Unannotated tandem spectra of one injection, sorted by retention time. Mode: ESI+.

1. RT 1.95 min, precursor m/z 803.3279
133.079 | 1477; 183.063 | 389; 195.054 | 2642; 213.072 | 1600; 269.093 | 2352; 281.090 | 1005; 282.097 | 336; 299.104 | 1974; 301.108 | 868; 355.133 | 1245; 356.141 | 568; 367.138 | 1041; 385.131 | 577; 441.174 | 1553; 442.172 | 862; 453.163 | 614; 471.179 | 1934; 527.207 | 3679; 528.200 | 905; 557.217 | 1604; 558.201 | 895; 613.240 | 2280; 614.239 | 649; 643.255 | 1255; 699.282 | 1584; 700.282 | 760; 746.373 | 524; 803.329 | 10000

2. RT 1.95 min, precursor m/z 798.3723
143.063 | 3086; 155.061 | 769; 156.073 | 1338; 176.098 | 175; 242.747 | 837; 315.134 | 1287; 327.142 | 748; 345.151 | 920; 401.166 | 924; 419.178 | 618; 431.182 | 1192; 487.209 | 410; 509.124 | 5063; 509.234 | 947; 603.262 | 826; 678.414 | 440; 685.311 | 412; 688.513 | 533; 696.482 | 692; 763.330 | 3950; 764.335 | 1204; 780.423 | 724; 781.518 | 1248; 794.434 | 881; 798.367 | 10000

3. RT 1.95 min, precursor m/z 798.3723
69.032 | 656; 143.066 | 10000; 144.079 | 515; 145.065 | 980; 155.067 | 3054; 174.081 | 539; 211.091 | 1003; 229.106 | 3882; 241.107 | 1127; 242.103 | 1150; 259.112 | 689; 315.133 | 591; 333.143 | 474; 345.145 | 812; 401.180 | 409; 402.178 | 1019; 409.156 | 823; 431.190 | 599; 432.189 | 1792; 487.205 | 1530; 501.243 | 567; 720.300 | 383; 763.328 | 1537; 763.620 | 393; 764.332 | 396; 781.339 | 1082; 783.350 | 476; 798.365 | 1732

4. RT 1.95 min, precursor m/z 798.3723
69.031 | 10000; 87.044 | 1003; 97.061 | 574; 143.068 | 1171; 155.066 | 1630; 173.072 | 2544; 174.077 | 531; 211.090 | 1732; 212.094 | 928; 229.101 | 2588; 230.101 | 781; 241.111 | 1531; 241.129 | 475; 260.114 | 962; 261.114 | 558; 315.134 | 1888; 347.146 | 812; 382.064 | 790; 525.189 | 359; 594.084 | 442; 621.187 | 580; 655.146 | 916

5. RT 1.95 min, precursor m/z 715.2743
195.056 | 146; 299.106 | 169; 329.266 | 89; 353.121 | 234; 358.158 | 137; 439.141 | 190; 522.211 | 124; 525.185 | 116; 546.119 | 71; 648.402 | 75; 715.277 | 10000

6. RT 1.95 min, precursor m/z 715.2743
89.062 | 117; 131.096 | 60; 267.082 | 186; 281.090 | 317; 353.123 | 102; 385.143 | 446; 409.169 | 175; 410.192 | 163; 424.510 | 57; 439.175 | 67; 440.154 | 63; 453.177 | 461; 471.165 | 141; 525.177 | 193; 557.232 | 136; 577.522 | 97; 590.180 | 297; 611.214 | 90; 645.140 | 136; 671.236 | 198; 715.277 | 10000

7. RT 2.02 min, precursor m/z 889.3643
441.154 | 102; 472.230 | 56; 643.221 | 63; 884.313 | 74; 889.367 | 10000

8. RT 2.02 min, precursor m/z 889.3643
195.054 | 256; 213.050 | 261; 269.087 | 391; 281.089 | 430; 355.116 | 798; 367.124 | 557; 368.127 | 239; 385.133 | 273; 441.148 | 806; 453.160 | 442; 471.164 | 924; 527.203 | 790; 528.187 | 206; 528.217 | 399; 539.192 | 288; 557.211 | 1126; 558.208 | 543; 613.230 | 663; 643.249 | 517; 644.249 | 374; 699.265 | 317; 700.205 | 191; 729.283 | 502; 729.317 | 267; 785.300 | 241; 785.331 | 290; 786.310 | 338; 889.367 | 10000

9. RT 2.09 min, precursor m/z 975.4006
367.131 | 74; 975.410 | 10000

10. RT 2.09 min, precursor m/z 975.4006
355.126 | 89; 367.150 | 56; 557.218 | 112; 785.321 | 67; 975.412 | 10000

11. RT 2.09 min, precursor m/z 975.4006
183.056 | 130; 195.055 | 143; 269.096 | 127; 281.092 | 489; 355.128 | 124; 367.126 | 575; 385.129 | 135; 441.168 | 554; 453.163 | 225; 471.176 | 154; 527.207 | 526; 528.214 | 144; 539.209 | 193; 557.212 | 467; 558.209 | 275; 613.243 | 341; 614.249 | 233; 625.241 | 115; 643.250 | 292; 699.281 | 338; 729.295 | 303; 730.302 | 126; 731.291 | 129; 785.310 | 418; 786.343 | 166; 816.325 | 148; 871.356 | 310; 975.408 | 10000

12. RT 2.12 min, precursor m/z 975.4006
437.183 | 235; 663.261 | 1544; 965.765 | 467; 975.395 | 10000

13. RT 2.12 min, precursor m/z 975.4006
96.084 | 872; 117.092 | 403; 253.130 | 1112; 353.049 | 742; 367.134 | 1786; 368.135 | 1621; 393.211 | 612; 441.166 | 1172; 527.191 | 564; 555.694 | 1041; 557.206 | 1783; 559.501 | 659; 643.261 | 540; 699.295 | 861; 700.284 | 127; 785.315 | 1423; 791.474 | 1776; 816.316 | 848; 817.315 | 879; 843.493 | 144; 863.542 | 527; 871.373 | 700; 872.424 | 707; 878.881 | 476; 946.137 | 808; 975.394 | 10000

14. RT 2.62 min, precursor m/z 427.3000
427.302 | 10000; 427.418 | 64

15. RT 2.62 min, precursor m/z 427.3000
121.064 | 53; 176.078 | 51; 215.074 | 65; 219.109 | 56; 240.735 | 50; 427.302 | 10000

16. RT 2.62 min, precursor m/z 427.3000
55.053 | 2578; 58.034 | 8262; 69.067 | 2588; 74.063 | 8730; 86.062 | 4685; 117.072 | 4854; 121.066 | 4890; 135.119 | 10000; 161.078 | 4109; 209.119 | 3586; 284.289 | 4280; 323.105 | 1594; 427.298 | 3364

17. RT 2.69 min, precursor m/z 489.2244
81.029 | 420; 105.068 | 10000; 106.070 | 694; 119.047 | 2517; 120.050 | 593; 137.054 | 499; 147.076 | 567; 204.115 | 346; 207.111 | 396; 209.128 | 480; 229.077 | 1108; 293.094 | 610; 294.100 | 360; 369.160 | 630; 370.183 | 341; 383.142 | 899; 489.225 | 5483

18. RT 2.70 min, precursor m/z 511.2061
105.067 | 866; 177.103 | 338; 217.109 | 534; 239.131 | 319; 256.227 | 763; 257.264 | 182; 269.206 | 173; 380.713 | 104; 435.302 | 292; 495.398 | 94; 495.492 | 188; 508.162 | 111; 508.458 | 163; 511.206 | 10000

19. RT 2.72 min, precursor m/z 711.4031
150.130 | 251; 151.045 | 65; 159.135 | 92; 175.131 | 82; 176.144 | 262; 188.075 | 199; 233.175 | 105; 291.210 | 94; 371.223 | 69; 407.199 | 51; 433.228 | 99; 574.374 | 167; 605.811 | 158; 645.386 | 139; 656.353 | 155; 693.496 | 182; 708.113 | 159; 711.410 | 10000

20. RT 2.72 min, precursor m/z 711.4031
67.054 | 372; 73.026 | 193; 81.072 | 189; 85.103 | 228; 105.067 | 229; 119.098 | 343; 177.118 | 222; 204.162 | 174; 228.157 | 223; 301.188 | 182; 333.159 | 177; 334.180 | 264; 359.171 | 193; 435.226 | 254; 459.239 | 253; 468.268 | 208; 473.311 | 263; 490.257 | 323; 507.300 | 184; 581.305 | 359; 595.212 | 229; 609.302 | 241; 611.311 | 659; 654.346 | 407; 655.348 | 420; 656.338 | 356; 668.447 | 240; 711.407 | 10000

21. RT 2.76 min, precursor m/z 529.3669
85.099 | 259; 87.044 | 1241; 89.064 | 806; 110.060 | 2942; 217.106 | 1462; 219.098 | 634; 265.174 | 816; 297.159 | 1796; 333.234 | 473; 375.224 | 585; 433.394 | 1801; 454.906 | 200; 457.203 | 354; 469.466 | 1002; 471.350 | 770; 475.232 | 1406; 487.337 | 141; 493.324 | 1160; 497.357 | 268; 513.395 | 364; 514.275 | 848; 515.314 | 848; 529.364 | 10000

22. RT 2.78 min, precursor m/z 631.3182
411.080 | 51; 555.365 | 115; 603.418 | 80; 615.544 | 75; 627.636 | 111; 631.320 | 10000

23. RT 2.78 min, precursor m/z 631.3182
109.027 | 212; 305.006 | 91; 332.378 | 77; 390.240 | 58; 436.147 | 118; 441.290 | 71; 468.329 | 193; 517.326 | 55; 549.092 | 95; 570.312 | 96; 631.320 | 10000

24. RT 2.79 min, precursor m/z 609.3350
419.655 | 325; 565.567 | 1195; 609.342 | 10000

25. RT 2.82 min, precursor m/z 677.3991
72.083 | 485; 105.067 | 1605; 127.041 | 685; 134.089 | 804; 136.115 | 1115; 199.142 | 818; 215.099 | 1595; 244.283 | 952; 267.271 | 841; 282.269 | 422; 296.069 | 436; 298.931 | 372; 327.196 | 514; 355.332 | 500; 367.210 | 1437; 397.344 | 1564; 418.176 | 1301; 423.233 | 425; 427.210 | 412; 543.296 | 481; 548.305 | 801; 571.528 | 366; 659.261 | 786; 659.545 | 348; 661.570 | 935; 664.340 | 561; 664.367 | 755; 677.404 | 10000

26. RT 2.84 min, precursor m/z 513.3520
133.089 | 468; 195.221 | 614; 206.916 | 301; 310.300 | 186; 455.328 | 484; 456.337 | 728; 470.320 | 781; 513.351 | 10000

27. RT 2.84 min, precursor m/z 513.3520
121.068 | 401; 241.118 | 139; 249.254 | 875; 252.128 | 552; 353.137 | 225; 375.155 | 199; 455.338 | 611; 456.358 | 343; 487.515 | 905; 513.350 | 10000

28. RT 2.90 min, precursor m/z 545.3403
64.975 | 65; 264.133 | 58; 310.302 | 182; 545.346 | 10000

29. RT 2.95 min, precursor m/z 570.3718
97.032 | 208; 105.072 | 123; 311.295 | 405; 381.301 | 609; 382.310 | 95; 497.228 | 108; 527.116 | 180; 534.341 | 113; 553.411 | 420; 555.405 | 244; 570.374 | 10000

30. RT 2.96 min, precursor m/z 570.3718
85.100 | 172; 105.066 | 644; 121.081 | 563; 212.067 | 1053; 237.059 | 1088; 265.190 | 355; 293.194 | 165; 381.294 | 1232; 381.364 | 147; 382.303 | 964; 383.292 | 249; 461.267 | 532; 509.123 | 154; 529.388 | 396; 555.405 | 519; 555.576 | 447; 567.512 | 62; 570.375 | 10000

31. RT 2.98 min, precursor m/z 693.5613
97.030 | 67; 110.093 | 99; 165.159 | 99; 373.258 | 95; 395.320 | 98; 553.502 | 59; 641.554 | 105; 693.563 | 10000

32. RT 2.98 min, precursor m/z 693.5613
67.051 | 87; 70.062 | 401; 71.085 | 210; 85.032 | 213; 85.115 | 64; 95.082 | 341; 99.086 | 136; 127.037 | 231; 128.043 | 51; 447.361 | 127; 505.369 | 79; 533.337 | 117; 689.174 | 106; 693.561 | 10000

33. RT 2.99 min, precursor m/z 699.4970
97.026 | 228; 129.044 | 202; 140.071 | 185; 228.156 | 417; 254.251 | 76; 313.151 | 133; 337.330 | 52; 352.225 | 321; 481.339 | 390; 501.489 | 125; 582.529 | 171; 583.401 | 72; 586.413 | 418; 587.245 | 106; 587.423 | 271; 645.379 | 54; 668.472 | 196; 671.229 | 384; 681.399 | 82; 696.629 | 132; 699.497 | 10000

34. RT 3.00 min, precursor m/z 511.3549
73.027 | 463; 90.060 | 1251; 149.068 | 897; 149.131 | 105; 177.104 | 577; 226.209 | 564; 233.151 | 917; 240.129 | 1001; 243.052 | 142; 259.092 | 320; 284.166 | 1196; 313.261 | 463; 374.289 | 348; 380.459 | 330; 387.116 | 862; 393.205 | 1090; 475.327 | 253; 495.260 | 1012; 511.357 | 10000

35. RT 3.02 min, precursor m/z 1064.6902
310.186 | 439; 760.427 | 191; 914.884 | 234; 1018.224 | 84; 1019.645 | 133; 1059.128 | 63; 1064.699 | 10000

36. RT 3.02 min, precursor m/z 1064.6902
276.164 | 522; 647.366 | 504; 647.885 | 219; 661.390 | 546; 739.440 | 98; 742.548 | 107; 753.537 | 382; 873.581 | 244; 916.644 | 67; 926.659 | 154; 1061.121 | 112; 1064.696 | 10000

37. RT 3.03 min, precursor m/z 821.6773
452.289 | 60; 515.910 | 116; 814.750 | 142; 821.682 | 10000

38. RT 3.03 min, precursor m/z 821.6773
95.050 | 187; 111.047 | 105; 114.063 | 300; 127.038 | 129; 168.110 | 123; 178.109 | 70; 201.158 | 109; 317.197 | 85; 329.167 | 54; 395.209 | 58; 415.171 | 249; 452.341 | 74; 464.895 | 101; 714.545 | 76; 721.534 | 65; 753.405 | 110; 780.512 | 131; 789.425 | 114; 804.484 | 62; 804.582 | 56; 821.685 | 10000

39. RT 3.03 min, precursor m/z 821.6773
59.049 | 89; 82.942 | 290; 83.046 | 244; 116.043 | 157; 132.121 | 103; 183.068 | 132; 187.060 | 137; 225.121 | 87; 342.306 | 110; 361.132 | 72; 365.305 | 60; 387.228 | 89; 387.249 | 98; 402.282 | 467; 429.337 | 164; 505.241 | 58; 542.311 | 76; 656.363 | 130; 734.470 | 122; 737.592 | 70; 738.580 | 100; 752.208 | 55; 763.587 | 175; 803.651 | 115; 816.931 | 59; 817.584 | 83; 818.335 | 70; 821.682 | 10000

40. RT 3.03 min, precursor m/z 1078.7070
379.194 | 61; 669.343 | 54; 1078.715 | 10000

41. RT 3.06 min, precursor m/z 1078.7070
87.041 | 58; 1036.675 | 68; 1078.715 | 10000

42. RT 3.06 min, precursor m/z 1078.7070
289.979 | 69; 1078.716 | 10000

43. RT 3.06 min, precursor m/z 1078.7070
140.064 | 63; 173.123 | 58; 207.141 | 75; 586.445 | 85; 600.334 | 84; 931.629 | 72; 932.663 | 73; 1016.661 | 85; 1078.716 | 10000

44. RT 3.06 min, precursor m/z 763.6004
104.108 | 105; 329.228 | 127; 330.234 | 67; 468.384 | 126; 745.660 | 117; 759.643 | 140; 760.158 | 109; 763.601 | 10000

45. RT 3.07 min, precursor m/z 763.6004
72.083 | 164; 97.107 | 124; 119.058 | 435; 154.087 | 463; 159.949 | 67; 184.059 | 155; 329.233 | 278; 333.190 | 120; 357.193 | 220; 392.998 | 79; 395.172 | 144; 425.205 | 70; 455.184 | 324; 469.203 | 77; 481.271 | 66; 544.143 | 51; 565.506 | 587; 643.538 | 242; 654.559 | 265; 689.424 | 86; 703.574 | 286; 704.583 | 259; 745.599 | 86; 763.604 | 10000

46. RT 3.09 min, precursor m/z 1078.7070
457.276 | 100; 470.284 | 225; 786.559 | 238; 1074.510 | 60; 1078.708 | 10000

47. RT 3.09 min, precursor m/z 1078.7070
254.153 | 246; 625.332 | 99; 661.387 | 64; 719.109 | 285; 1042.863 | 100; 1045.732 | 518; 1078.715 | 10000

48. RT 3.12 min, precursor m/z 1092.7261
290.182 | 70; 304.209 | 54; 945.653 | 69; 1092.731 | 10000

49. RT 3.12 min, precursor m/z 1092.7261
295.121 | 75; 309.181 | 53; 431.265 | 51; 534.279 | 60; 646.347 | 51; 699.545 | 54; 731.516 | 63; 899.636 | 80; 909.622 | 55; 945.657 | 89; 985.499 | 53; 1048.731 | 60; 1049.686 | 63; 1092.730 | 10000

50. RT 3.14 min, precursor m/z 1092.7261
824.461 | 95; 1049.686 | 53; 1092.734 | 10000

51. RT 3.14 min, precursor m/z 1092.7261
379.197 | 77; 600.459 | 153; 615.344 | 99; 646.486 | 52; 647.473 | 65; 785.638 | 138; 1092.733 | 10000

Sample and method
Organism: Antarctic bacteria
MS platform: Agilent QTOF
This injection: medium: CGA; treatment: sodium nitroprusside (SNP)
Study: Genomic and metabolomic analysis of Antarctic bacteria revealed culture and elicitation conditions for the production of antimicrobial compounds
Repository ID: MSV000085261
